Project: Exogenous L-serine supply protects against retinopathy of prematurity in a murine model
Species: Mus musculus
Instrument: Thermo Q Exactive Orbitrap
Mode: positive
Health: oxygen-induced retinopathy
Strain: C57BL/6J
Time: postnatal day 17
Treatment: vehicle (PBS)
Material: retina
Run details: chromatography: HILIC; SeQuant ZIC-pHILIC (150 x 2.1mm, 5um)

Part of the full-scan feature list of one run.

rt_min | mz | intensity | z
9.10 | 269.1063 | 6.7e4 | -
9.10 | 527.1827 | 5.6e4 | -
9.10 | 146.1173 | 5.4e4 | -
9.10 | 134.0459 | 4.4e4 | -
9.10 | 109.0510 | 3.3e4 | -
9.10 | 126.0218 | 3.2e4 | -
9.12 | 590.1747 | 4.7e4 | -
9.12 | 136.0424 | 3.9e4 | -
9.12 | 199.0627 | 2.4e4 | -
9.14 | 430.1556 | 1.4e5 | 1
9.14 | 291.1173 | 1.3e5 | 1
9.14 | 284.0083 | 5.6e4 | -
9.14 | 128.0453 | 4.4e4 | -
9.16 | 90.0553 | 1.5e5 | -
9.16 | 103.9554 | 8.2e4 | -
9.16 | 213.0531 | 2.5e4 | -
9.18 | 160.0964 | 8.1e4 | -
9.18 | 155.0423 | 2.4e4 | -
9.21 | 111.0918 | 2.3e5 | -
9.21 | 589.1710 | 2.0e5 | -
9.21 | 605.1447 | 6.8e4 | -
9.23 | 574.0928 | 1.5e5 | 1
9.23 | 115.1230 | 3.8e4 | -
9.23 | 257.1234 | 2.8e4 | -
9.23 | 142.0859 | 2.8e4 | -
9.25 | 120.0655 | 1.4e5 | -
9.25 | 300.1195 | 6.4e4 | -
9.25 | 174.0381 | 6.3e4 | -
9.25 | 212.0910 | 5.1e4 | -
9.25 | 227.1130 | 4.4e4 | -
9.25 | 254.0795 | 2.4e4 | -
9.27 | 103.9554 | 9.6e4 | -
9.27 | 188.0910 | 9.4e4 | -
9.27 | 224.1120 | 7.4e4 | -
9.27 | 244.0477 | 6.5e4 | -
9.27 | 123.9642 | 4.3e4 | -
9.27 | 145.0131 | 3.2e4 | -
9.29 | 95.0243 | 3.8e4 | -
9.32 | 98.0716 | 1.2e5 | -
9.32 | 139.1226 | 1.1e5 | -
9.32 | 110.0714 | 7.6e4 | -
9.32 | 113.0346 | 6.5e4 | -
9.32 | 112.0870 | 5.2e4 | -
9.32 | 125.0821 | 4.4e4 | -
9.32 | 140.0816 | 3.3e4 | -
9.32 | 152.0809 | 2.5e4 | -
9.34 | 204.0864 | 7.2e4 | -
9.34 | 273.0473 | 3.8e4 | -
9.34 | 218.1127 | 2.6e4 | -
9.36 | 334.1385 | 1.3e5 | 1
9.36 | 257.0734 | 5.9e4 | -
9.36 | 254.0683 | 5.0e4 | -
9.36 | 88.0510 | 4.6e4 | -
9.36 | 186.0754 | 2.9e4 | -
9.36 | 181.0077 | 2.4e4 | -
9.38 | 138.0546 | 4.8e4 | -
9.38 | 132.9644 | 3.5e4 | -
9.38 | 246.0938 | 3.1e4 | -
9.43 | 139.0975 | 4.6e4 | -
9.43 | 100.1110 | 3.8e4 | -
9.43 | 145.0136 | 3.6e4 | -
9.45 | 203.9631 | 1.1e5 | -
9.45 | 139.0175 | 8.8e4 | -
9.45 | 130.9663 | 7.4e4 | -
9.45 | 243.1694 | 6.9e4 | -
9.45 | 102.1280 | 5.6e4 | -
9.45 | 263.0368 | 4.1e4 | -
9.47 | 84.7414 | 1.1e5 | -
9.47 | 87.2678 | 3.9e4 | -
9.49 | 85.0430 | 9.7e4 | -
9.49 | 88.4664 | 8.7e4 | -
9.49 | 905.9029 | 7.9e4 | -
9.49 | 353.8711 | 7.4e4 | -
9.49 | 104.1072 | 7.0e4 | -
9.49 | 115.5474 | 6.8e4 | -
9.49 | 91.6858 | 5.7e4 | -
9.49 | 83.0608 | 5.1e4 | -
9.52 | 203.3168 | 2.1e5 | -
9.52 | 102.0909 | 1.8e5 | -
9.52 | 204.9323 | 1.8e5 | -
9.52 | 407.2379 | 1.4e5 | -
9.52 | 203.3224 | 1.2e5 | -
9.52 | 78.3648 | 1.2e5 | -
9.52 | 100.1117 | 1.1e5 | -
9.52 | 244.0781 | 1.1e5 | -
9.52 | 353.8647 | 9.3e4 | -
9.52 | 157.2726 | 9.1e4 | -
9.52 | 117.7319 | 8.9e4 | -
9.52 | 100.6549 | 8.7e4 | -
9.52 | 118.4420 | 8.7e4 | -
9.52 | 462.1926 | 8.5e4 | -
9.52 | 115.5480 | 7.9e4 | -
9.52 | 187.1686 | 6.7e4 | -
9.52 | 226.4752 | 6.4e4 | -
9.52 | 78.3340 | 6.3e4 | -
9.52 | 84.5755 | 6.0e4 | -
9.52 | 69.8981 | 5.6e4 | -
9.52 | 91.6863 | 5.5e4 | -
9.52 | 368.0410 | 5.3e4 | -
9.52 | 69.0113 | 4.7e4 | -
9.52 | 95.1598 | 4.5e4 | -
9.52 | 69.9255 | 4.4e4 | -
9.52 | 67.3105 | 4.1e4 | -
9.52 | 77.4318 | 3.7e4 | -
9.52 | 81.3170 | 3.7e4 | -
9.52 | 81.7219 | 3.0e4 | -
9.54 | 98.9844 | 2.3e5 | -
9.54 | 84.7401 | 1.4e5 | -
9.54 | 78.3637 | 1.1e5 | -
9.54 | 134.0086 | 9.8e4 | -
9.54 | 74.0242 | 9.6e4 | -
9.54 | 88.4648 | 7.9e4 | -
9.54 | 69.8992 | 7.7e4 | -
9.54 | 69.8999 | 7.6e4 | -
9.54 | 134.0075 | 7.4e4 | -
9.54 | 629.0958 | 7.4e4 | -
9.54 | 100.6558 | 7.2e4 | -
9.54 | 83.3704 | 7.0e4 | -
9.54 | 78.3332 | 7.0e4 | -
9.54 | 279.5978 | 6.9e4 | -
9.54 | 100.6541 | 6.4e4 | -
9.54 | 67.1588 | 6.1e4 | -
9.54 | 84.7392 | 5.9e4 | -
9.54 | 82.1297 | 5.2e4 | -
9.54 | 84.2135 | 5.1e4 | -
9.54 | 69.8731 | 5.1e4 | -
9.54 | 87.7177 | 5.0e4 | -
9.54 | 89.7856 | 4.8e4 | -
9.54 | 78.3628 | 4.5e4 | -
9.56 | 81.0452 | 1.7e5 | -
9.56 | 78.3644 | 1.0e5 | -
9.56 | 575.0586 | 1.0e5 | -
9.56 | 88.4664 | 8.4e4 | -
9.56 | 462.1994 | 8.1e4 | -
9.56 | 828.0850 | 8.0e4 | -
9.56 | 204.3273 | 7.1e4 | -
9.56 | 157.2740 | 7.0e4 | -
9.56 | 105.9537 | 6.9e4 | -
9.56 | 285.0122 | 6.8e4 | -
9.56 | 79.9247 | 6.1e4 | -
9.56 | 91.2053 | 5.0e4 | -
9.56 | 69.3278 | 4.6e4 | -
9.56 | 90.4913 | 4.6e4 | -
9.56 | 88.4679 | 4.6e4 | -
9.56 | 86.5997 | 4.4e4 | -
9.56 | 85.7207 | 4.4e4 | -
9.56 | 100.6100 | 4.1e4 | -
9.56 | 84.5762 | 3.9e4 | -
9.56 | 85.9386 | 3.4e4 | -
9.56 | 84.0022 | 3.3e4 | -
9.56 | 73.9930 | 3.2e4 | -
9.59 | 235.1642 | 1.4e5 | -
9.59 | 305.0460 | 1.3e5 | -
9.59 | 206.0472 | 1.2e5 | -
9.59 | 162.1119 | 8.7e4 | -
9.59 | 78.3662 | 6.0e4 | -
9.59 | 92.6585 | 5.6e4 | -
9.59 | 85.5032 | 5.2e4 | -
9.59 | 86.1585 | 5.0e4 | -
9.59 | 88.3992 | 4.8e4 | -
9.59 | 102.0552 | 4.7e4 | -
9.59 | 79.5332 | 4.3e4 | -
9.59 | 123.0844 | 4.2e4 | -
9.59 | 115.5491 | 4.0e4 | -
9.61 | 126.0661 | 1.8e5 | -
9.61 | 160.0598 | 1.4e5 | -
9.61 | 103.9555 | 1.2e5 | -
9.61 | 237.9103 | 1.1e5 | -
9.61 | 69.8992 | 7.9e4 | -
9.61 | 240.0527 | 6.3e4 | -
9.61 | 69.8733 | 4.3e4 | -
9.63 | 249.0530 | 2.0e5 | -
9.63 | 229.0494 | 1.5e5 | -
9.63 | 258.1076 | 1.1e5 | -
9.63 | 97.9916 | 1.1e5 | -
9.63 | 266.1045 | 9.9e4 | -
9.63 | 307.0428 | 6.2e4 | -
9.63 | 67.0080 | 4.2e4 | -
9.65 | 204.1722 | 1.8e5 | -
9.65 | 247.1279 | 1.2e5 | -
9.65 | 281.0473 | 7.6e4 | -
9.65 | 144.9499 | 3.4e4 | -
9.65 | 103.0756 | 2.6e4 | -
9.68 | 666.1305 | 1.1e5 | 1
9.68 | 179.0042 | 4.0e4 | -
9.68 | 147.0760 | 2.7e4 | -
9.70 | 213.0362 | 5.3e4 | -
9.70 | 75.1003 | 4.4e4 | -
9.70 | 100.1124 | 3.9e4 | -
9.70 | 188.0700 | 3.6e4 | -
9.70 | 419.3147 | 3.1e4 | -
9.70 | 141.0646 | 2.6e4 | -
9.72 | 239.0004 | 1.1e5 | -
9.72 | 248.0767 | 1.1e5 | -
9.72 | 205.0247 | 6.2e4 | -
9.72 | 227.0063 | 5.5e4 | -
9.72 | 84.7408 | 4.3e4 | -
9.72 | 102.1280 | 4.2e4 | -
9.75 | 183.0429 | 1.8e5 | -
9.75 | 181.0635 | 1.7e5 | -
